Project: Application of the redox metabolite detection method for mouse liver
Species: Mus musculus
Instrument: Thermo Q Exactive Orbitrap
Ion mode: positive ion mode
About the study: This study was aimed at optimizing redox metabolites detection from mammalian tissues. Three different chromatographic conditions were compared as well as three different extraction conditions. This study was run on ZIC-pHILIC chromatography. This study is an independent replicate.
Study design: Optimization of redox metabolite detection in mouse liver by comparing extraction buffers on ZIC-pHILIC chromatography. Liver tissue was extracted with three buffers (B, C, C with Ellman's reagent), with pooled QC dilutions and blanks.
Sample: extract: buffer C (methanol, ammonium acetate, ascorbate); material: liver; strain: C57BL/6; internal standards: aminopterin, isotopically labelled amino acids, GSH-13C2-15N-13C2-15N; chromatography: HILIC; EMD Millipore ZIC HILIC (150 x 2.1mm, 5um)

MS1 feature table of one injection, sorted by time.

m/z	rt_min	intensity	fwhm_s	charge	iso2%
143.107	11.02	3.4e4	18	-	-
190.050	11.02	3.3e4	66	-	-
309.984	11.02	3.2e4	20	-	-
408.272	11.02	3.2e4	20	-	-
340.267	11.02	2.8e4	26	-	-
117.102	11.02	2.8e4	11	-	-
169.134	11.02	2.7e4	9	-	-
191.066	11.05	9.0e4	15	-	-
353.120	11.05	6.0e4	191	-	-
305.145	11.05	5.6e4	15	-	-
567.062	11.05	5.3e4	11	-	-
139.112	11.05	4.0e4	28	-	-
334.124	11.05	3.3e4	9	-	-
226.159	11.05	2.8e4	15	-	-
758.567	11.05	2.6e4	13	-	-
220.182	11.05	2.5e4	11	-	-
364.136	11.05	2.5e4	9	-	-
188.130	11.05	2.3e4	22	-	-
276.119	11.09	7.5e4	13	-	-
182.165	11.09	2.6e4	11	-	-
239.932	11.09	2.5e4	9	-	-
506.006	11.13	6.8e4	11	-	-
616.050	11.13	5.0e4	13	-	-
402.021	11.13	4.8e4	11	-	-
280.105	11.13	2.9e4	11	-	-
291.129	11.16	2.8e5	13	-	-
408.029	11.16	9.8e4	13	-	-
727.122	11.16	6.3e4	13	-	-
576.410	11.16	5.5e4	44	-	-
442.042	11.16	4.8e4	13	-	-
167.107	11.16	3.7e4	28	-	-
141.091	11.16	3.6e4	18	-	-
394.352	11.16	3.2e4	44	-	-
437.345	11.16	3.1e4	15	-	-
122.060	11.16	3.0e4	15	-	-
115.112	11.16	2.5e4	9	-	-
560.079	11.20	2.3e5	31	1	-
646.077	11.20	8.4e4	11	-	-
234.097	11.20	7.5e4	9	-	-
624.094	11.20	7.2e4	11	-	-
